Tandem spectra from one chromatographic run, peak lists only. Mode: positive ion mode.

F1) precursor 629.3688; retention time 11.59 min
83.089,0.08
97.064,0.10
106.084,0.08
109.103,0.07
115.087,0.09
147.006,0.07
175.033,0.07
176.995,0.09
211.066,0.08
223.055,0.08
234.173,0.07
238.224,0.08
289.111,0.09
310.291,0.07
334.301,0.08
350.336,0.08
351.304,0.13
352.302,0.22
357.062,0.07
369.352,0.08
371.310,0.15
372.339,0.08
389.328,0.09
400.998,0.08
625.901,0.09
626.555,0.13
627.555,0.08
629.370,1.00

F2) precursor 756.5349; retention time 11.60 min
115.073,0.16
175.132,0.19
185.126,0.14
191.138,0.13
201.135,0.16
203.127,0.17
207.139,0.15
211.060,0.14
227.138,0.14
243.290,0.15
251.011,0.13
314.207,0.13
317.163,0.14
322.225,0.13
402.348,0.13
569.316,0.13
584.387,0.32
612.520,0.14
644.423,0.21
649.406,0.16
684.485,0.14
697.526,0.22
698.563,0.13
753.265,0.13
753.585,0.26
754.495,0.13
754.623,0.13
756.538,1.00

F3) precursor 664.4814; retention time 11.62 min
87.046,0.10
99.080,0.11
117.093,0.10
118.093,0.11
125.083,0.12
132.102,0.11
200.130,0.13
203.132,0.10
214.159,0.15
225.064,0.09
226.949,0.11
237.149,0.11
239.238,0.10
349.300,0.10
359.871,0.09
489.173,0.09
496.553,0.10
607.387,0.19
621.034,0.11
629.914,0.12
633.801,0.09
648.899,0.09
661.464,1.00
662.478,0.19
662.568,0.11
662.627,0.10
662.680,0.09
664.479,0.53

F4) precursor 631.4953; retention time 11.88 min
116.073,0.09
133.086,0.12
157.127,0.14
203.125,0.13
247.208,0.10
255.150,0.11
306.130,0.09
324.216,0.10
418.248,0.13
418.265,0.09
424.923,0.09
454.724,0.11
474.309,0.33
475.317,0.18
476.323,0.09
530.321,0.12
530.373,1.00
530.449,0.11
531.372,0.14
532.395,0.13
559.315,0.09
586.439,0.52
586.579,0.09
628.447,0.11
629.084,0.25
629.396,0.15
629.430,0.15
629.549,0.09

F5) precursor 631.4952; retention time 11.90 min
115.075,0.13
116.929,0.13
133.090,0.13
170.037,0.18
187.054,0.15
210.019,0.12
221.112,0.12
338.234,0.16
362.212,0.15
362.242,0.18
419.255,0.15
443.362,0.14
445.290,0.13
474.310,0.70
475.314,0.42
476.306,0.19
530.371,1.00
531.374,0.35
532.376,0.14
585.394,0.13
586.437,0.58
586.520,0.13
587.441,0.28
588.915,0.13
589.431,0.14
628.749,0.15
629.426,0.19
629.657,0.13

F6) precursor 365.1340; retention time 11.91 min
85.103,1.00
105.032,0.56
136.035,0.86
163.070,0.52
199.138,0.47
226.946,0.67
297.112,0.43
319.152,0.49
362.234,0.57
363.298,0.51

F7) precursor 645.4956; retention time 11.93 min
117.093,0.06
177.086,0.08
178.103,0.04
193.109,0.06
206.917,0.06
249.145,0.05
260.158,0.05
283.261,0.05
309.239,0.05
322.244,0.06
337.103,0.05
337.231,0.09
375.184,0.05
425.187,0.08
459.298,0.05
475.795,0.05
507.376,0.05
520.985,0.05
542.251,0.07
550.047,0.05
607.971,0.04
608.422,1.00
609.430,0.08
637.125,0.06
641.906,0.05
642.442,0.06
643.294,0.07
643.765,0.05

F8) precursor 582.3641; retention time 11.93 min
87.046,0.13
109.037,0.09
131.087,0.14
136.003,0.10
175.955,0.09
188.109,0.10
195.153,0.14
221.142,0.09
243.941,0.10
326.325,0.10
333.787,0.12
343.138,0.12
345.144,0.12
372.182,0.11
386.992,0.10
420.829,0.10
445.267,0.13
474.312,0.34
499.361,0.12
521.529,0.09
530.372,1.00
530.479,0.12
531.395,0.12
537.544,0.09
541.469,0.09
555.342,0.11
580.477,0.09
582.358,0.10

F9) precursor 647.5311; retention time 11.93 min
115.088,0.04
135.006,0.03
150.930,0.03
167.109,0.03
175.128,0.04
177.128,0.03
182.964,0.03
239.115,0.03
304.204,0.04
355.930,0.03
391.295,0.05
395.363,0.03
447.333,0.03
528.825,0.04
534.387,0.04
590.927,0.03
603.380,0.03
604.574,0.03
608.352,0.03
608.419,1.00
608.513,0.04
609.422,0.27
609.507,0.03
610.424,0.08
628.090,0.03
644.480,0.04
645.489,0.09
647.534,0.11

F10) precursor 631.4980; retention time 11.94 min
119.046,0.16
133.098,0.16
135.004,0.17
139.062,0.19
205.088,0.17
209.079,0.16
213.910,0.16
226.948,0.23
227.082,0.18
239.223,0.17
265.199,0.23
291.280,0.16
352.302,0.16
419.266,0.19
432.015,0.15
474.315,0.93
475.318,0.17
476.312,0.18
530.377,1.00
531.373,0.21
572.616,0.18
586.432,0.37
587.432,0.47
599.448,0.15
628.907,0.17
629.107,0.27
629.439,0.21
629.598,0.19

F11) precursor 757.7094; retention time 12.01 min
165.100,0.07
179.127,0.07
199.179,0.08
216.966,0.07
223.102,0.07
229.178,0.07
244.200,0.07
291.266,0.10
297.141,0.06
317.269,0.06
355.142,0.12
367.228,0.08
371.258,0.07
390.965,0.07
394.799,0.06
480.347,0.06
482.926,0.08
489.458,0.08
499.195,0.08
515.483,0.08
543.477,0.07
645.555,0.11
671.507,0.07
674.643,0.06
753.681,0.07
755.308,0.08
755.837,0.06
757.707,1.00

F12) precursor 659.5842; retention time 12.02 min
131.059,0.16
133.010,0.16
134.111,0.12
148.964,0.12
156.141,0.16
175.068,0.12
189.110,0.14
226.992,0.12
242.975,0.13
271.026,0.14
287.822,0.14
311.183,0.16
331.216,0.12
396.306,0.12
420.331,0.16
429.322,0.14
484.036,0.17
487.300,0.13
545.592,0.12
571.485,0.13
599.592,0.18
607.431,0.14
628.534,0.14
634.339,0.14
656.573,0.28
657.491,0.17
657.589,0.15
659.586,1.00

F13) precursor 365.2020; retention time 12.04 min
131.916,0.64
162.079,0.52
163.111,1.00
175.131,0.53
183.221,0.31
184.202,0.71
185.009,0.72
203.092,0.93
213.190,0.56
312.155,0.35
324.383,0.53
351.079,0.44
363.310,0.45

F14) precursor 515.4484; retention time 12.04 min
105.056,0.11
146.942,0.11
158.998,0.12
176.103,0.11
177.039,0.14
191.215,0.10
216.964,0.09
228.285,0.10
242.046,0.09
260.210,0.11
270.170,0.10
276.167,0.11
277.941,0.13
283.306,0.09
284.314,0.11
308.181,0.11
357.159,0.11
382.442,0.11
400.269,0.11
402.384,0.11
431.098,0.10
455.301,0.10
459.421,0.10
468.529,0.09
470.401,0.10
471.391,0.11
473.941,0.13
515.448,1.00

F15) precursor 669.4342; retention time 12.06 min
107.978,0.11
151.073,0.08
157.099,0.12
158.958,0.16
175.130,0.08
195.105,0.10
203.130,0.11
226.953,0.09
261.171,0.11
311.292,0.15
324.885,0.08
332.203,0.08
371.229,0.10
383.276,0.09
384.862,0.09
408.319,0.08
467.195,0.13
475.311,0.08
545.178,0.09
552.503,0.09
599.128,0.10
628.953,0.09
647.418,0.10
667.403,0.11
667.586,0.09
667.645,0.11
667.706,0.08
669.434,1.00

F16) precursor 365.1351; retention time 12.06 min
90.976,0.64
91.980,0.43
138.027,0.40
145.098,0.34
158.963,0.44
162.048,1.00
185.889,0.51
199.059,0.44
201.792,0.30
209.011,0.38
232.142,0.39
269.081,0.37
269.117,0.26
309.121,0.51
321.197,0.44
324.358,0.38
362.287,0.56
365.138,0.40

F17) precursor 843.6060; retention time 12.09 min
87.046,0.18
145.083,0.14
158.964,0.15
166.090,0.12
166.955,0.14
186.121,0.13
200.120,0.16
203.127,0.25
233.168,0.14
242.283,0.14
272.171,0.12
278.129,0.13
311.298,0.12
331.235,0.13
437.915,0.14
438.202,0.12
530.984,0.14
541.484,0.13
585.806,0.12
654.483,0.15
725.584,0.12
731.505,0.14
732.487,0.15
763.007,0.13
788.571,0.12
839.565,0.18
841.089,0.13
843.597,1.00

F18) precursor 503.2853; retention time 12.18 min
90.978,0.13
101.059,0.14
107.974,0.14
160.973,0.10
161.024,0.16
168.074,0.16
175.036,0.21
197.033,0.10
301.203,0.11
331.753,0.12
353.127,0.10
353.224,0.14
359.205,0.12
369.135,0.10
391.204,0.13
399.234,0.21
411.264,0.13
419.306,0.20
437.300,0.12
444.924,0.12
447.014,0.12
457.276,0.34
458.281,0.23
460.343,0.12
470.184,0.12
485.340,0.10
501.367,0.19
503.281,1.00

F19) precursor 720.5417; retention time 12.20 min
176.066,0.10
189.021,0.12
234.148,0.10
260.141,0.10
274.185,0.10
278.133,0.21
286.183,0.11
313.199,0.11
380.311,0.11
384.173,0.11
423.476,0.10
436.277,0.10
447.283,0.10
496.364,0.10
497.287,0.21
498.283,0.11
499.297,0.11
510.332,0.11
548.392,0.10
567.398,0.11
576.502,0.12
577.523,0.16
583.389,0.10
608.416,0.57
609.414,0.12
717.483,0.15
718.422,0.12
720.544,1.00

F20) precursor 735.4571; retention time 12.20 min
87.053,0.13
103.060,0.13
117.093,0.14
130.161,0.18
164.006,0.14
164.929,0.14
175.034,0.13
185.986,0.22
186.125,0.13
222.128,0.13
233.179,0.14
234.177,0.14
270.978,0.15
273.169,0.17
286.178,0.14
289.177,0.14
337.148,0.13
342.226,0.14
385.220,0.13
452.842,0.15
461.052,0.13
516.847,0.15
525.351,0.15
599.541,0.18
669.508,0.18
670.524,0.16
733.562,0.14
735.461,1.00

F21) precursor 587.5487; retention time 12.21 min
108.090,0.16
121.067,0.15
121.102,0.14
134.019,0.14
134.998,0.13
149.019,0.14
171.108,0.17
179.009,0.16
199.143,0.17
215.127,0.13
221.140,0.15
226.960,0.13
227.943,0.17
242.283,0.14
286.951,0.17
325.203,0.13
334.009,0.13
392.921,0.14
421.201,0.13
428.255,0.12
446.279,0.12
452.948,0.13
453.197,0.12
529.949,0.15
546.498,0.13
569.031,0.13
585.454,0.23
587.544,1.00

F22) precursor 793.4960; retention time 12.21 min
87.049,0.32
115.076,0.14
162.077,0.14
165.095,0.16
175.147,0.17
248.897,0.15
249.214,0.19
256.825,0.18
327.328,0.15
330.252,0.15
353.064,0.20
383.185,0.14
389.249,0.20
439.777,0.20
475.319,0.16
499.100,0.18
529.212,0.16
587.246,0.15
607.374,0.17
717.457,0.16
736.468,0.17
738.023,0.16
789.465,0.16
789.545,0.31
790.547,0.18
791.553,0.26
791.624,0.21
793.496,1.00

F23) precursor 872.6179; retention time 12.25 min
101.095,0.07
157.105,0.09
158.125,0.09
186.134,0.09
200.122,0.11
203.131,0.12
208.892,0.07
226.950,0.08
235.163,0.07
236.176,0.07
256.961,0.08
260.719,0.07
335.164,0.07
362.944,0.10
380.164,0.07
386.144,0.09
390.822,0.09
397.254,0.08
447.303,0.07
520.408,0.07
552.371,0.09
807.540,0.07
813.584,0.09
831.068,0.07
855.696,0.07
870.587,0.12
870.605,0.10
872.625,1.00

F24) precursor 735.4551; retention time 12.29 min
115.084,0.19
116.086,0.14
117.095,0.13
119.050,0.13
135.001,0.14
186.121,0.19
187.123,0.17
216.921,0.27
260.161,0.13
288.197,0.13
294.942,0.15
327.238,0.16
346.157,0.12
354.899,0.15
396.906,0.14
443.260,0.16
445.271,0.13
448.296,0.14
461.281,0.13
488.036,0.13
546.374,0.13
568.200,0.15
570.339,0.16
651.333,0.15
669.516,0.15
733.551,0.18
733.911,0.16
735.451,1.00

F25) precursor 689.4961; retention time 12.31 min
123.116,0.13
135.001,0.07
154.062,0.08
157.100,0.08
158.962,0.08
177.107,0.07
186.121,0.10
195.009,0.08
215.844,0.07
216.921,0.08
226.950,0.07
311.294,0.17
313.135,0.08
333.242,0.07
403.240,0.07
466.291,0.08
485.799,0.07
549.490,0.07
550.494,0.08
577.368,0.31
578.374,0.10
579.378,0.13
630.568,0.08
685.748,0.11
686.443,0.21
687.433,0.09
687.660,0.07
689.496,1.00

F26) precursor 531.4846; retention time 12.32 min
96.926,0.12
121.100,0.18
124.093,0.12
135.004,0.20
158.962,0.13
168.895,0.12
176.063,0.11
204.980,0.14
215.097,0.14
217.120,0.11
228.201,0.12
255.060,0.12
260.938,0.12
342.899,0.14
343.094,0.13
355.076,0.12
357.154,0.11
399.973,0.12
400.789,0.12
442.984,0.16
449.284,0.14
467.207,0.15
485.335,0.11
504.336,0.13
529.308,0.12
529.397,0.15
529.454,0.13
531.485,1.00

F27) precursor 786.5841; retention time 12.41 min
101.061,0.11
118.088,0.16
123.041,0.14
140.144,0.15
157.111,0.17
215.149,0.17
257.148,0.12
258.160,0.12
291.221,0.12
292.219,0.13
297.089,0.12
309.125,0.12
352.934,0.12
354.239,0.11
357.166,0.12
358.235,0.14
382.860,0.12
398.303,0.11
497.326,0.16
505.346,0.12
506.304,0.11
544.315,0.12
578.398,0.15
597.995,0.13
666.444,0.12
769.469,0.12
784.564,0.48
786.584,1.00

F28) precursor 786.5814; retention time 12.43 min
90.974,0.07
91.904,0.07
117.095,0.08
221.227,0.08
229.138,0.07
255.154,0.09
261.146,0.09
300.195,0.07
309.119,0.07
311.297,0.08
320.255,0.09
324.904,0.07
342.051,0.08
439.337,0.08
448.287,0.08
468.322,0.09
476.301,0.08
476.340,0.11
503.352,0.08
584.198,0.08
608.386,0.10
618.449,0.12
673.500,0.07
674.465,0.09
724.879,0.07
783.474,0.08
784.564,0.23
786.581,1.00

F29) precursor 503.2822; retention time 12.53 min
107.974,0.14
130.154,0.13
133.093,0.14
135.005,0.14
162.052,0.19
176.067,0.26
217.079,0.12
247.206,0.12
249.066,0.12
273.162,0.13
275.117,0.15
295.055,0.11
301.213,0.20
305.079,0.14
341.211,0.12
371.154,0.13
371.190,0.12
400.241,0.12
401.251,0.13
402.147,0.17
411.284,0.13
457.276,0.31
458.268,0.13
461.508,0.14
500.437,0.15
501.296,0.15
501.362,0.24
503.286,1.00

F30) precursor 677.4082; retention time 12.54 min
90.976,0.34
109.103,0.31
135.006,0.34
137.072,0.28
143.035,0.25
186.124,0.29
215.144,0.27
253.120,0.26
256.834,0.26
273.178,0.28
273.218,0.27
292.238,0.32
298.747,0.28
313.202,0.30
391.286,0.27
443.335,0.26
454.454,0.30
495.271,0.38
522.597,0.27
522.965,0.26
551.322,0.32
579.343,0.32
609.315,0.28
618.620,0.27
623.385,0.26
662.466,0.27
663.468,0.33
677.410,1.00

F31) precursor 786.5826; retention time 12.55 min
117.110,0.06
131.035,0.07
170.051,0.06
176.066,0.07
195.098,0.08
218.919,0.06
235.050,0.06
237.008,0.05
283.258,0.08
297.097,0.08
342.229,0.07
351.231,0.07
355.188,0.06
371.737,0.07
384.022,0.07
412.159,0.06
447.278,0.06
463.192,0.06
507.210,0.06
595.424,0.06
603.445,0.07
670.538,0.06
730.474,0.06
741.408,0.06
764.314,0.07
784.570,0.32
785.057,0.06
786.583,1.00

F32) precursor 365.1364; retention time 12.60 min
162.064,1.00
171.103,0.90
183.179,0.96
192.107,0.61
198.105,0.94
200.198,0.53
213.131,0.67
221.104,0.58
236.024,0.47
297.813,0.35
304.204,0.72
324.342,0.68
329.049,0.44
345.953,0.85
349.315,0.88
363.224,0.46

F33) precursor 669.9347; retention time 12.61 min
86.097,0.63
128.071,0.81
132.109,0.80
149.016,0.60
157.099,1.00
159.129,0.60
174.818,0.60
176.067,0.68
184.894,0.57
186.116,0.54
202.961,0.92
210.117,0.87
211.061,0.62
229.154,0.73
241.077,0.77
243.938,0.54
303.293,0.63
311.287,0.95
420.266,0.71
513.821,0.68
541.399,0.62
605.510,0.82
611.470,0.55
615.587,0.60
666.652,0.53
667.575,0.52
668.105,0.69
669.934,0.67

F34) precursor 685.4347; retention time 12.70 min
115.075,0.21
117.091,0.14
177.059,0.28
178.110,0.13
209.907,0.12
221.044,0.28
227.955,0.16
239.049,0.24
241.065,0.26
241.099,0.13
271.265,0.12
304.979,0.13
311.297,0.12
337.110,0.13
354.861,0.13
433.217,0.12
447.189,0.15
495.428,0.16
506.167,0.12
508.432,0.13
513.105,0.13
577.372,0.20
638.449,0.12
640.897,0.12
641.391,0.13
643.557,0.13
683.431,0.24
685.434,1.00

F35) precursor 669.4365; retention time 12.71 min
102.928,0.09
117.093,0.08
127.114,0.08
166.092,0.11
203.128,0.09
203.151,0.10
206.134,0.09
283.263,0.13
287.135,0.09
287.185,0.09
288.193,0.08
297.285,0.09
301.184,0.09
302.213,0.10
316.856,0.08
355.228,0.08
389.255,0.08
407.233,0.09
440.155,0.09
495.344,0.10
539.001,0.08
568.161,0.08
601.132,0.08
622.394,0.08
667.450,0.11
667.490,0.09
667.781,0.10
669.439,1.00

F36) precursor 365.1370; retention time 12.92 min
96.922,0.47
186.894,0.52
207.126,0.89
213.029,0.64
216.157,1.00
223.133,0.75
284.212,0.64
297.131,0.42
305.165,0.80
349.311,0.61
365.136,0.66

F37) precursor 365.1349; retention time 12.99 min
102.973,0.82
126.094,0.80
129.058,0.56
137.099,0.73
158.966,0.83
166.159,0.91
169.062,1.00
173.029,0.70
183.192,0.80
184.173,0.61
214.130,0.76
247.077,0.38
324.320,0.91
349.315,0.58
363.155,0.56
363.288,0.70

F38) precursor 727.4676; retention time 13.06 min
117.088,0.15
145.123,0.16
157.129,0.19
186.124,0.34
188.114,0.16
215.140,0.19
228.817,0.21
229.141,0.18
244.164,0.18
258.165,0.16
272.209,0.15
287.202,0.23
332.229,0.17
420.885,0.15
441.306,0.15
463.709,0.30
554.381,0.15
580.686,0.17
657.424,0.18
685.432,1.00
686.438,0.72
687.446,0.28
699.464,0.16
725.169,0.19
725.308,0.16
725.517,0.27
725.821,0.21
727.464,0.51

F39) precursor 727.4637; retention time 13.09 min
117.099,0.04
118.093,0.04
133.088,0.04
200.130,0.04
203.170,0.06
204.916,0.05
247.836,0.05
258.157,0.04
267.175,0.05
273.186,0.04
287.181,0.04
302.202,0.05
305.873,0.05
313.183,0.04
457.173,0.05
512.006,0.05
580.360,0.04
584.952,0.04
589.532,0.04
685.231,0.04
685.433,1.00
686.438,0.41
687.440,0.20
687.514,0.05
717.043,0.05
725.464,0.04
725.832,0.06
727.461,0.09

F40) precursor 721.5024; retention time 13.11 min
87.044,0.16
159.890,0.15
226.957,0.13
247.114,0.14
321.134,0.16
347.192,0.14
389.254,0.14
417.242,0.14
519.346,0.14
537.393,0.23
538.391,0.18
540.353,0.15
552.329,0.15
554.348,0.14
576.506,0.14
577.513,0.23
578.522,0.26
607.380,0.20
642.386,0.17
681.395,0.15
682.791,0.13
685.437,1.00
685.504,0.15
718.548,0.15
718.627,0.15
719.478,0.16
719.557,0.14
721.506,0.17

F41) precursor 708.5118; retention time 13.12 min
164.008,0.11
201.960,0.12
216.924,0.13
259.178,0.11
304.160,0.13
323.170,0.14
383.135,0.13
434.289,0.15
439.202,0.20
462.288,0.12
495.265,0.30
496.268,0.43
547.428,0.12
551.329,0.69
552.330,0.50
553.341,0.21
592.419,0.16
607.390,1.00
608.391,0.81
609.398,0.19
642.914,0.10
663.453,0.92
664.451,0.46
665.461,0.13
704.555,0.11
705.515,0.28
706.525,0.15
708.520,0.10

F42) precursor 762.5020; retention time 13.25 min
102.065,0.13
111.091,0.13
135.004,0.14
185.086,0.12
195.000,0.16
216.921,0.24
221.083,0.12
225.043,0.16
226.952,0.34
231.117,0.16
271.262,0.14
276.942,0.12
287.998,0.12
289.034,0.12
294.935,0.12
295.208,0.14
303.150,0.12
324.334,0.14
362.922,0.13
420.884,0.26
423.957,0.20
472.902,0.13
487.218,0.12
503.125,0.15
577.520,0.12
759.040,0.12
760.477,0.20
762.494,1.00

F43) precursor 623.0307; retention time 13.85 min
180.963,0.65
213.988,0.44
285.964,0.45
287.944,0.41
291.976,0.59
296.966,0.58
310.050,0.43
320.939,0.44
348.884,0.42
350.963,0.40
355.922,0.43
368.231,0.50
390.873,0.53
408.840,0.49
409.009,0.46
429.939,0.43
438.901,0.40
441.829,0.40
451.754,0.43
462.884,0.46
477.983,0.72
478.900,0.53
497.098,0.47
505.161,0.43
526.484,0.46
540.013,0.51
558.006,0.43
623.029,1.00

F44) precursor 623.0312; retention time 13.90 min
51.077,0.78
86.060,0.49
172.867,0.39
304.905,0.56
360.037,0.36
373.929,0.43
375.815,0.43
375.899,0.44
397.365,0.51
413.265,0.38
414.260,0.43
414.369,0.35
428.271,0.37
462.319,0.42
465.410,0.43
498.446,0.38
501.464,0.41
510.402,0.36
510.838,0.55
517.048,0.35
521.356,0.38
526.507,0.41
537.645,0.41
549.044,0.43
549.729,0.38
618.693,0.41
621.381,0.41
623.031,1.00

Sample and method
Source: Pseudomonas aeruginosa
Mass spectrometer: maXis
Preparation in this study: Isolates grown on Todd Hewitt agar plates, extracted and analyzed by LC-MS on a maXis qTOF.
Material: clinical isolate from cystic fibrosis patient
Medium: Todd Hewitt agar
Project: CF Strains Todd Hewitt Agar
